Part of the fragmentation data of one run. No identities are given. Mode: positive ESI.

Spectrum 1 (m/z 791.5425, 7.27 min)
- 184.072  64
- 347.220  107
- 348.220  34
- 348.246  24
- 465.300  25
- 467.312  1000
- 468.311  208
- 498.325  23
- 735.367  21

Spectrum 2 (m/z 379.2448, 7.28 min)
- 196.096  150
- 209.114  129
- 209.190  109
- 238.145  98
- 246.984  139
- 263.139  107
- 263.176  121
- 263.209  180
- 268.263  98
- 272.026  191
- 278.114  129
- 280.191  105
- 281.167  177
- 307.204  114
- 335.214  145
- 347.219  200
- 357.230  109
- 358.238  120
- 363.312  111
- 363.356  157
- 371.178  105
- 379.244  1000

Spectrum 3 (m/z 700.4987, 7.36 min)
- 184.081  66
- 186.133  59
- 206.087  65
- 318.811  62
- 347.214  95
- 379.249  265
- 380.252  110
- 399.205  64
- 435.237  68
- 444.259  129
- 462.276  114
- 474.375  157
- 517.342  68
- 561.483  350
- 562.491  80
- 604.535  62
- 682.497  114
- 684.482  56
- 697.354  79
- 698.452  60
- 698.480  73
- 700.501  1000

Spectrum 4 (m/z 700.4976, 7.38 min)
- 184.068  146
- 327.885  128
- 339.283  145
- 347.204  128
- 375.294  181
- 379.240  492
- 406.659  158
- 416.765  204
- 444.257  152
- 462.269  347
- 474.376  330
- 480.237  145
- 507.032  148
- 520.392  154
- 557.478  173
- 561.490  190
- 587.453  134
- 600.469  163
- 601.483  139
- 697.515  152
- 698.462  202
- 700.505  1000

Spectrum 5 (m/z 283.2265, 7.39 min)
- 207.098  1000
- 241.140  813
- 281.007  675

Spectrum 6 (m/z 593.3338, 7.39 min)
- 184.082  41
- 189.134  53
- 238.116  50
- 239.124  50
- 269.139  67
- 290.952  63
- 313.272  42
- 333.224  44
- 351.259  80
- 352.199  40
- 375.838  54
- 390.976  54
- 427.672  48
- 433.714  41
- 433.786  61
- 451.239  42
- 460.339  52
- 463.266  45
- 479.273  50
- 504.356  41
- 554.344  61
- 593.330  1000

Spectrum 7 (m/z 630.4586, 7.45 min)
- 232.097  27
- 236.150  47
- 276.246  24
- 290.785  31
- 302.181  26
- 313.273  33
- 347.224  28
- 369.125  25
- 374.218  171
- 375.219  34
- 392.228  191
- 393.238  47
- 426.299  30
- 456.373  88
- 474.376  285
- 475.385  125
- 569.376  28
- 572.320  26
- 612.441  164
- 613.443  30
- 628.300  29
- 630.457  1000

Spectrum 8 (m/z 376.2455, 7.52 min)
- 185.136  139
- 187.073  81
- 203.085  157
- 204.100  98
- 211.069  104
- 222.938  89
- 230.077  111
- 236.155  82
- 251.106  133
- 255.089  82
- 263.082  98
- 264.115  596
- 265.130  77
- 275.017  95
- 281.243  91
- 317.228  121
- 318.247  91
- 326.339  98
- 368.348  122
- 373.206  115
- 373.394  77
- 376.249  1000

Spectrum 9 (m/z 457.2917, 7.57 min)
- 164.034  192
- 184.071  288
- 203.109  134
- 203.185  145
- 211.111  142
- 259.130  176
- 271.144  160
- 277.163  166
- 288.178  122
- 293.245  113
- 299.161  116
- 305.119  125
- 327.230  135
- 331.233  189
- 355.284  169
- 361.314  115
- 369.292  125
- 390.188  124
- 407.290  132
- 454.443  116
- 455.311  206
- 457.291  1000

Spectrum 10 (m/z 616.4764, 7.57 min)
- 181.101  21
- 184.073  30
- 193.122  28
- 236.149  116
- 251.078  25
- 320.225  20
- 360.239  41
- 364.056  21
- 373.242  23
- 378.247  252
- 379.248  66
- 380.262  33
- 398.205  20
- 429.282  22
- 456.367  120
- 458.386  25
- 474.381  733
- 475.376  130
- 475.460  20
- 476.383  50
- 580.169  21
- 616.477  1000

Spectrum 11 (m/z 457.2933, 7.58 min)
- 177.134  119
- 189.060  141
- 217.090  105
- 217.202  161
- 225.221  177
- 236.153  172
- 236.174  129
- 244.175  129
- 245.069  166
- 265.156  132
- 280.150  130
- 285.260  121
- 293.201  172
- 297.178  339
- 298.155  135
- 304.236  124
- 319.211  141
- 321.215  127
- 363.258  132
- 390.246  107
- 455.153  94
- 457.288  1000

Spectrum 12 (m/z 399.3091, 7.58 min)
- 211.151  62
- 230.077  102
- 233.187  58
- 236.146  101
- 241.161  152
- 260.174  121
- 273.214  69
- 297.138  53
- 315.228  57
- 342.239  46
- 368.842  73
- 388.267  62
- 399.308  1000

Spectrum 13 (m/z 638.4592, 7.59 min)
- 245.081  135
- 257.223  118
- 267.063  125
- 285.225  126
- 338.183  136
- 350.263  153
- 355.262  140
- 376.236  254
- 377.313  140
- 421.238  122
- 475.982  128
- 498.390  214
- 509.071  118
- 535.391  221
- 551.390  840
- 552.407  150
- 553.389  146
- 579.312  156
- 579.389  162
- 581.329  126
- 621.248  133
- 638.461  1000

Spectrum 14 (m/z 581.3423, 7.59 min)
- 184.076  373
- 202.088  133
- 211.160  184
- 219.060  215
- 222.152  173
- 239.238  228
- 252.174  133
- 301.100  180
- 313.280  208
- 315.175  166
- 319.111  146
- 337.159  137
- 355.849  135
- 364.220  135
- 377.313  200
- 429.136  144
- 453.088  138
- 465.353  251
- 483.370  1000
- 505.336  157
- 507.339  157
- 579.407  151

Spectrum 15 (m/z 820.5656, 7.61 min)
- 183.106  62
- 184.074  1000
- 185.074  116
- 305.212  57
- 353.272  64
- 357.111  63
- 398.165  68
- 479.265  74
- 488.368  59
- 628.483  70
- 648.431  120
- 649.425  79
- 680.432  61
- 706.509  96
- 733.484  76
- 735.495  70
- 736.545  71
- 772.543  66
- 786.530  58
- 788.530  81
- 802.558  98
- 820.568  72

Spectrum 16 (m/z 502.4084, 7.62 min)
- 184.073  110
- 195.077  78
- 217.160  97
- 218.138  65
- 235.103  69
- 236.151  1000
- 238.142  77
- 245.134  88
- 247.091  72
- 267.265  120
- 320.300  83
- 323.103  70
- 365.285  71
- 406.117  65
- 438.308  88
- 467.963  76
- 468.282  78
- 472.274  85
- 484.393  112
- 484.424  75
- 486.400  75
- 502.414  924

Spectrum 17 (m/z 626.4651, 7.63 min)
- 184.075  131
- 196.136  178
- 236.144  121
- 244.231  143
- 268.945  110
- 278.172  143
- 303.118  130
- 329.250  219
- 338.244  125
- 361.240  155
- 361.685  177
- 377.333  265
- 390.253  564
- 416.351  127
- 472.357  281
- 473.369  281
- 491.089  110
- 501.068  140
- 564.320  115
- 621.395  121
- 623.390  119
- 626.459  1000

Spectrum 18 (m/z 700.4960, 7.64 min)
- 184.071  259
- 184.092  73
- 231.058  82
- 235.129  74
- 245.146  94
- 277.206  84
- 325.266  82
- 432.732  83
- 444.152  82
- 456.367  77
- 462.278  185
- 463.261  89
- 474.376  222
- 475.386  140
- 493.387  98
- 515.369  338
- 523.357  119
- 561.495  102
- 562.495  139
- 643.367  72
- 698.478  701
- 700.495  1000

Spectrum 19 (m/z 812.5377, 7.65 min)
- 184.073  1000
- 236.170  56
- 247.136  61
- 268.150  80
- 292.280  65
- 430.302  59
- 440.208  51
- 450.282  47
- 493.329  52
- 505.382  48
- 597.195  50
- 628.482  57
- 631.325  47
- 692.500  74
- 701.491  50
- 751.381  60
- 752.384  63
- 774.581  199
- 775.577  83
- 792.591  169
- 810.433  93
- 810.599  64

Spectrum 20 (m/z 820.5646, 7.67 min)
- 184.074  1000
- 222.058  74
- 235.117  97
- 364.251  65
- 429.184  66
- 523.249  63
- 535.393  80
- 556.823  83
- 639.367  96
- 651.132  67
- 659.507  60
- 662.412  69
- 665.868  61
- 708.456  71
- 720.531  68
- 730.385  61
- 732.538  62
- 734.485  69
- 778.590  63
- 787.521  73
- 818.540  72
- 820.553  171

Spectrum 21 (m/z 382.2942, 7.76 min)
- 180.131  139
- 187.148  119
- 202.069  212
- 207.129  139
- 212.151  181
- 216.143  181
- 221.228  135
- 236.152  373
- 251.045  324
- 254.185  254
- 261.186  159
- 263.181  1000
- 263.230  159
- 290.212  179
- 308.221  460
- 309.228  117
- 324.326  135
- 341.185  169
- 344.239  125
- 359.143  119
- 363.308  152
- 382.296  625

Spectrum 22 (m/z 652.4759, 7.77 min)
- 225.118  67
- 243.105  75
- 267.270  67
- 270.173  67
- 313.279  62
- 347.216  63
- 351.298  109
- 352.296  64
- 372.245  91
- 387.319  155
- 390.244  447
- 391.250  98
- 399.357  89
- 403.314  70
- 467.341  69
- 480.373  98
- 498.377  265
- 499.371  92
- 509.457  164
- 523.281  73
- 614.478  65
- 652.476  1000

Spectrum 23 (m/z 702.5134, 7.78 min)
- 309.236  47
- 355.277  47
- 364.252  68
- 400.709  47
- 464.285  215
- 474.384  190
- 475.378  88
- 519.361  78
- 520.356  50
- 531.333  59
- 536.464  51
- 561.489  138
- 562.490  185
- 563.492  66
- 602.475  48
- 604.473  79
- 625.437  47
- 643.352  61
- 652.474  55
- 699.448  48
- 700.446  139
- 702.512  1000

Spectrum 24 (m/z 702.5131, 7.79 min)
- 236.149  109
- 280.259  50
- 290.213  51
- 369.203  43
- 446.273  52
- 464.282  134
- 474.380  139
- 475.385  50
- 519.382  62
- 561.489  132
- 562.490  90
- 563.509  93
- 564.530  45
- 602.476  203
- 603.488  80
- 652.475  114
- 653.486  44
- 670.496  60
- 684.518  55
- 700.451  51
- 700.502  45
- 702.517  1000

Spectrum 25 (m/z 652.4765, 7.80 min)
- 184.074  406
- 215.130  104
- 255.139  109
- 267.989  100
- 351.299  164
- 364.282  98
- 365.127  98
- 369.308  131
- 390.244  368
- 390.324  122
- 424.480  107
- 480.365  225
- 498.376  505
- 499.375  92
- 509.455  256
- 513.390  94
- 523.339  91
- 591.315  113
- 604.321  92
- 649.476  95
- 650.425  208
- 652.479  1000

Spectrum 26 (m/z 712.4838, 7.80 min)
- 175.104  157
- 184.071  141
- 184.141  150
- 265.255  132
- 269.157  141
- 313.276  147
- 347.191  156
- 457.375  169
- 543.372  131
- 549.500  157
- 550.496  303
- 571.464  396
- 575.503  1000
- 623.413  321
- 657.369  140
- 669.452  262
- 670.451  200
- 709.440  198
- 709.510  182
- 709.549  168
- 710.487  263
- 712.479  221

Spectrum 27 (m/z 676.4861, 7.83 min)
- 183.082  83
- 184.075  1000
- 245.220  110
- 251.235  97
- 293.204  109
- 342.173  110
- 351.090  98
- 366.293  111
- 395.328  84
- 409.301  119
- 421.212  95
- 464.862  104
- 503.213  102
- 535.471  667
- 536.472  219
- 541.755  94
- 571.101  90
- 577.520  149
- 615.400  87
- 621.400  96
- 638.374  82
- 674.420  132

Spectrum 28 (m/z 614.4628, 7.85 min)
- 177.096  70
- 231.102  54
- 236.146  101
- 277.157  44
- 303.226  42
- 309.164  41
- 311.347  49
- 331.221  142
- 332.225  83
- 358.218  56
- 364.157  49
- 376.232  452
- 377.234  92
- 387.319  46
- 456.377  50
- 457.361  48
- 460.368  47
- 474.377  578
- 475.371  60
- 476.404  70
- 530.250  46
- 614.461  1000

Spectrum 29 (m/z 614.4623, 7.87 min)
- 236.148  133
- 268.075  29
- 283.153  27
- 302.249  23
- 305.231  24
- 307.228  23
- 308.130  23
- 331.224  86
- 358.226  73
- 376.233  217
- 377.230  51
- 397.278  29
- 456.375  88
- 474.379  547
- 475.376  36
- 476.376  27
- 505.363  25
- 541.250  23
- 555.273  26
- 579.378  24
- 599.399  31
- 614.461  1000

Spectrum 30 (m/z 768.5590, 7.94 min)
- 184.075  848
- 245.233  178
- 255.207  158
- 263.237  445
- 280.262  560
- 290.248  933
- 304.344  161
- 308.257  443
- 344.292  175
- 391.334  320
- 507.410  340
- 540.484  174
- 570.489  1000
- 571.493  380
- 588.497  209
- 708.396  485
- 709.544  385
- 710.555  189
- 716.489  194
- 765.506  508
- 766.465  212
- 766.507  201

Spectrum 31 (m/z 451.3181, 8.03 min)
- 179.073  85
- 180.142  97
- 184.123  100
- 195.079  96
- 211.060  88
- 231.163  59
- 243.179  104
- 250.194  53
- 251.174  170
- 337.200  63
- 364.963  81
- 370.107  119
- 375.306  713
- 380.882  56
- 389.211  48
- 390.001  70
- 416.246  70
- 433.426  38
- 451.316  1000

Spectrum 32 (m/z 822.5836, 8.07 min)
- 184.073  1000
- 185.074  100
- 212.106  22
- 218.029  22
- 281.190  22
- 333.235  26
- 387.205  28
- 467.362  36
- 589.487  30
- 629.360  25
- 650.436  34
- 704.482  39
- 705.485  24
- 733.530  32
- 734.523  22
- 737.509  23
- 772.549  85
- 773.564  42
- 790.567  33
- 820.546  40
- 820.599  40
- 822.591  106

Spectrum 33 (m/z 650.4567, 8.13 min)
- 184.075  152
- 227.169  54
- 256.208  51
- 333.250  58
- 335.163  56
- 337.100  155
- 338.106  59
- 351.299  68
- 382.175  51
- 397.333  58
- 399.357  61
- 483.117  48
- 506.260  52
- 509.450  64
- 510.456  81
- 563.388  1000
- 563.521  51
- 564.397  505
- 576.417  121
- 577.444  66
- 648.413  55
- 650.464  63

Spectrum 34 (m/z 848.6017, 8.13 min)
- 184.074  1000
- 184.108  40
- 299.261  114
- 376.319  33
- 393.256  35
- 395.150  38
- 413.244  43
- 491.271  36
- 551.502  34
- 662.516  60
- 669.506  36
- 676.457  83
- 676.504  38
- 730.505  96
- 734.469  40
- 791.456  33
- 799.574  49
- 808.000  176
- 813.582  41
- 816.577  55
- 846.537  33
- 848.606  112

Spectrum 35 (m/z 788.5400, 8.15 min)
- 184.074  1000
- 185.076  83
- 236.149  82
- 317.186  61
- 323.219  59
- 333.236  62
- 344.193  52
- 390.247  81
- 474.387  124
- 508.441  58
- 531.355  54
- 587.472  56
- 734.473  92
- 738.544  65
- 747.495  55
- 748.563  58
- 750.582  128
- 751.610  104
- 768.603  67
- 771.543  63
- 786.640  70
- 788.548  79

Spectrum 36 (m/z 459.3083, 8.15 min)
- 184.073  25
- 201.129  36
- 207.100  61
- 214.173  47
- 239.150  49
- 239.184  57
- 243.007  32
- 287.144  29
- 289.221  40
- 300.161  60
- 306.193  38
- 321.156  30
- 369.247  42
- 378.308  34
- 393.276  40
- 432.251  36
- 456.255  42
- 457.258  58
- 457.349  227
- 459.307  1000

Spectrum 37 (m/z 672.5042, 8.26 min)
- 181.026  137
- 245.092  88
- 283.110  65
- 313.118  251
- 314.125  76
- 369.182  736
- 370.188  329
- 388.228  59
- 406.245  168
- 407.249  61
- 484.395  97
- 502.408  352
- 503.420  63
- 535.473  118
- 557.203  143
- 558.209  128
- 613.266  389
- 614.270  216
- 654.500  169
- 669.330  133
- 670.331  147
- 672.503  1000

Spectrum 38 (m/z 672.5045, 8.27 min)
- 181.027  177
- 189.032  103
- 236.149  135
- 245.094  109
- 283.110  184
- 313.120  356
- 314.120  136
- 353.189  127
- 369.184  794
- 370.185  426
- 406.244  210
- 502.418  146
- 535.482  98
- 557.206  588
- 558.207  198
- 577.517  109
- 613.271  870
- 614.274  417
- 654.491  186
- 669.334  372
- 670.335  290
- 672.506  1000

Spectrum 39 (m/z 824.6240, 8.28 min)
- 184.075  857
- 186.086  130
- 467.365  184
- 498.380  166
- 512.356  205
- 652.473  727
- 706.539  673
- 707.526  488
- 756.589  705
- 757.587  279
- 774.589  1000
- 775.589  666
- 776.624  178
- 788.594  143
- 792.606  202
- 793.591  140
- 807.617  185
- 821.471  744
- 821.568  162
- 822.480  510
- 822.571  288
- 824.620  460

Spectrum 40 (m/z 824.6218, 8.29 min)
- 184.074  788
- 358.166  137
- 498.378  161
- 512.351  148
- 652.477  452
- 653.476  234
- 692.510  185
- 706.526  306
- 707.510  192
- 756.580  392
- 757.587  186
- 772.573  150
- 774.594  1000
- 775.588  625
- 776.592  240
- 790.583  165
- 793.598  144
- 820.564  231
- 821.461  273
- 821.564  145
- 822.472  231
- 822.566  172

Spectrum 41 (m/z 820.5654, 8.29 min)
- 184.072  1000
- 185.070  100
- 275.159  64
- 293.215  86
- 465.220  56
- 474.372  65
- 498.394  77
- 499.384  64
- 624.481  59
- 652.478  162
- 671.471  66
- 706.519  223
- 735.467  56
- 756.583  84
- 761.501  68
- 772.556  74
- 772.596  91
- 774.585  257
- 792.599  141
- 800.482  56
- 818.583  69
- 820.574  267

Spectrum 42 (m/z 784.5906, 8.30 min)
- 184.073  621
- 193.165  59
- 325.281  56
- 457.227  70
- 474.377  231
- 547.366  52
- 549.472  110
- 550.493  69
- 586.473  77
- 628.473  78
- 667.503  65
- 668.515  117
- 684.497  116
- 748.564  188
- 749.570  84
- 750.576  53
- 764.577  79
- 765.587  75
- 766.587  146
- 768.590  54
- 782.567  107
- 784.589  1000

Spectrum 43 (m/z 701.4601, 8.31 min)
- 184.073  208
- 217.113  157
- 223.206  135
- 237.227  119
- 244.205  124
- 289.184  204
- 290.210  126
- 313.942  166
- 391.210  141
- 561.492  438
- 562.493  269
- 563.496  227
- 603.539  320
- 604.529  186
- 620.491  185
- 651.397  125
- 657.392  121
- 659.289  394
- 660.286  216
- 699.436  453
- 699.494  141
- 701.462  1000

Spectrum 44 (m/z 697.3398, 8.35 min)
- 184.080  24
- 228.991  24
- 293.209  33
- 337.033  26
- 382.302  25
- 393.081  60
- 399.327  24
- 525.179  200
- 526.185  57
- 550.490  23
- 581.240  1000
- 582.247  279
- 583.253  52
- 637.305  371
- 638.310  173
- 639.307  56
- 659.285  382
- 660.276  66
- 694.470  64
- 695.451  29
- 695.498  50
- 695.583  65

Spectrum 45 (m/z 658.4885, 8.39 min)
- 236.149  158
- 388.230  36
- 402.247  74
- 420.256  208
- 421.264  28
- 456.367  54
- 474.377  393
- 475.384  126
- 476.387  43
- 525.176  28
- 526.176  49
- 581.239  43
- 582.245  167
- 583.248  64
- 626.448  35
- 627.468  29
- 628.476  81
- 629.475  61
- 638.306  25
- 639.317  38
- 655.494  28
- 658.487  1000

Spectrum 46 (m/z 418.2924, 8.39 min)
- 184.073  208
- 189.143  165
- 196.126  158
- 204.091  138
- 205.047  153
- 206.124  157
- 257.181  80
- 260.170  121
- 273.965  85
- 275.976  68
- 283.256  85
- 306.163  146
- 306.177  157
- 310.186  145
- 320.252  112
- 339.217  106
- 340.318  55
- 358.132  92
- 400.366  119
- 418.287  1000

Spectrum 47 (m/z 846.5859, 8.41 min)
- 184.074  1000
- 185.073  52
- 195.118  49
- 289.200  38
- 298.094  36
- 299.266  35
- 369.306  44
- 394.285  38
- 474.370  36
- 484.240  52
- 504.344  57
- 561.339  44
- 674.423  42
- 734.468  41
- 735.473  43
- 757.282  37
- 759.526  44
- 788.451  52
- 807.996  112
- 843.533  42
- 844.521  69
- 846.586  262

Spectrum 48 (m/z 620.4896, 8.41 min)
- 184.076  46
- 245.186  42
- 256.171  46
- 283.110  38
- 290.210  233
- 291.214  43
- 295.269  34
- 308.220  90
- 313.276  69
- 337.108  39
- 338.222  46
- 347.219  37
- 382.256  128
- 384.283  44
- 455.265  36
- 479.373  36
- 519.364  45
- 520.361  38
- 535.388  37
- 600.450  46
- 618.390  49
- 620.486  1000

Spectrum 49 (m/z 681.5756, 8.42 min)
- 184.072  648
- 349.282  563
- 350.275  297
- 366.307  314
- 367.208  302
- 367.295  549
- 368.297  279
- 383.334  481
- 385.299  586
- 386.310  382
- 403.311  811
- 411.355  332
- 420.255  304
- 433.344  417
- 474.378  299
- 537.497  454
- 563.502  875
- 581.234  379
- 593.398  793
- 595.418  536
- 679.477  1000
- 679.590  424

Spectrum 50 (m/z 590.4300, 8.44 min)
- 183.136  225
- 227.133  292
- 237.113  237
- 280.156  225
- 292.222  191
- 299.164  196
- 317.165  254
- 319.232  368
- 335.168  234
- 367.295  199
- 407.225  196
- 474.281  206
- 530.340  799
- 531.343  230
- 531.428  225
- 569.538  457
- 570.368  199
- 570.526  1000
- 587.547  223
- 588.356  653
- 588.420  292
- 588.462  734

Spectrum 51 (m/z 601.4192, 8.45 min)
- 233.167  271
- 243.147  251
- 254.100  240
- 303.232  240
- 309.231  251
- 313.266  262
- 331.213  539
- 332.223  284
- 337.219  246
- 347.184  312
- 389.249  588
- 460.210  296
- 487.337  257
- 489.347  348
- 505.337  1000
- 521.402  309
- 522.392  265
- 543.371  798
- 547.849  251
- 560.402  279
- 563.370  428
- 599.373  354

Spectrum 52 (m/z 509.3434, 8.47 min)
- 193.100  87
- 195.027  96
- 197.082  237
- 217.194  89
- 231.146  80
- 281.227  78
- 285.115  115
- 294.204  97
- 307.190  123
- 313.283  93
- 317.205  93
- 368.259  91
- 368.381  105
- 369.241  88
- 381.329  91
- 387.205  116
- 389.273  102
- 401.312  111
- 476.265  93
- 479.481  86
- 506.277  109
- 509.348  1000

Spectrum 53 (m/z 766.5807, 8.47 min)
- 290.241  113
- 438.222  84
- 474.373  234
- 507.399  70
- 540.472  114
- 570.489  172
- 577.517  72
- 591.539  73
- 679.481  81
- 709.547  80
- 733.581  106
- 746.538  76
- 746.566  79
- 748.570  513
- 749.574  226
- 750.578  262
- 751.593  142
- 763.487  155
- 763.555  101
- 764.489  157
- 764.568  109
- 766.582  1000

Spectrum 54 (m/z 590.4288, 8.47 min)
- 184.077  381
- 226.138  398
- 233.138  489
- 242.143  437
- 271.152  433
- 278.136  844
- 281.135  441
- 294.135  450
- 313.270  701
- 331.237  498
- 507.363  658
- 528.331  428
- 530.345  511
- 531.333  485
- 533.248  844
- 535.900  411
- 538.346  415
- 548.410  385
- 569.527  705
- 571.537  822
- 572.398  415
- 588.354  1000

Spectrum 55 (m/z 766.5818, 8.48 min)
- 184.071  101
- 238.154  58
- 280.260  68
- 290.250  132
- 474.378  212
- 528.353  123
- 570.492  131
- 577.515  75
- 578.529  56
- 653.400  76
- 709.540  141
- 710.539  51
- 732.566  79
- 733.447  62
- 746.550  57
- 748.560  188
- 749.581  182
- 750.582  245
- 763.489  207
- 763.559  56
- 764.505  186
- 766.580  1000

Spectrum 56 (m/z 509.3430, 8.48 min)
- 184.122  84
- 191.083  100
- 197.077  126
- 223.026  102
- 227.202  143
- 229.076  143
- 233.111  135
- 244.132  100
- 250.061  107
- 271.152  136
- 280.238  179
- 313.272  216
- 339.285  136
- 369.232  110
- 399.219  133
- 435.277  93
- 438.486  98
- 449.282  119
- 457.266  100
- 486.266  112
- 492.322  179
- 509.339  1000

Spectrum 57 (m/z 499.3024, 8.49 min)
- 184.075  25
- 190.140  26
- 205.127  25
- 205.198  28
- 206.122  36
- 224.109  28
- 236.135  28
- 267.159  28
- 269.075  36
- 269.180  52
- 303.227  35
- 312.265  40
- 335.218  336
- 336.224  50
- 339.285  38
- 341.203  32
- 388.248  26
- 406.150  28
- 455.309  23
- 484.309  26
- 497.252  29
- 499.300  1000

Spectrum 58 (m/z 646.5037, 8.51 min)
- 184.077  83
- 193.106  59
- 219.942  59
- 265.252  58
- 286.095  70
- 290.210  247
- 308.215  71
- 335.254  233
- 339.290  80
- 364.245  84
- 382.263  115
- 404.331  67
- 490.326  62
- 518.339  65
- 532.449  75
- 559.317  63
- 626.475  61
- 643.413  81
- 643.498  130
- 644.452  61
- 644.516  102
- 646.502  1000

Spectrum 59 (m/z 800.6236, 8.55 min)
- 184.073  355
- 195.004  147
- 280.255  130
- 444.287  177
- 474.376  351
- 475.376  146
- 513.369  140
- 571.500  119
- 632.485  152
- 682.528  1000
- 683.530  523
- 732.573  447
- 733.576  417
- 742.473  171
- 748.563  186
- 749.591  182
- 750.592  962
- 751.600  344
- 764.615  262
- 782.597  171
- 798.578  176
- 800.617  533

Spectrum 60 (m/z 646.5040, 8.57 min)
- 184.084  25
- 203.109  23
- 215.181  31
- 236.147  30
- 290.214  112
- 298.179  33
- 308.222  25
- 313.136  25
- 315.198  26
- 339.279  29
- 364.240  44
- 365.120  24
- 382.267  32
- 434.312  24
- 504.415  26
- 626.476  49
- 629.404  23
- 643.402  40
- 643.507  26
- 644.422  24
- 644.494  62
- 646.506  1000

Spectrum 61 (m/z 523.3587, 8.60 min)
- 176.100  408
- 208.151  487
- 208.171  437
- 211.100  353
- 212.077  336
- 236.132  408
- 306.093  341
- 313.277  1000
- 315.294  454
- 348.274  307
- 366.273  324
- 372.296  315
- 391.269  504
- 392.256  425
- 394.202  315
- 395.920  555
- 407.295  298
- 467.255  298
- 492.271  374
- 507.441  487
- 521.295  395
- 521.349  408

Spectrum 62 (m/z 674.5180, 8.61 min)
- 225.222  38
- 236.144  40
- 236.161  34
- 273.181  37
- 291.203  33
- 339.288  62
- 404.265  83
- 405.258  40
- 456.391  35
- 474.379  343
- 475.376  58
- 475.416  36
- 476.385  40
- 535.472  241
- 536.479  75
- 537.491  53
- 640.459  37
- 642.495  1000
- 643.498  508
- 644.507  122
- 671.432  61
- 672.499  43

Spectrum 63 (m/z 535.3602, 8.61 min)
- 194.161  86
- 195.063  139
- 217.172  89
- 222.083  75
- 233.157  52
- 248.129  80
- 261.141  54
- 266.999  99
- 284.159  63
- 284.247  69
- 288.202  67
- 329.029  71
- 333.697  54
- 357.199  54
- 389.243  58
- 397.220  68
- 423.199  69
- 436.250  62
- 490.324  92
- 520.221  53
- 533.345  101
- 535.361  1000

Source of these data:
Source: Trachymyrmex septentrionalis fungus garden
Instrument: maXis
Sample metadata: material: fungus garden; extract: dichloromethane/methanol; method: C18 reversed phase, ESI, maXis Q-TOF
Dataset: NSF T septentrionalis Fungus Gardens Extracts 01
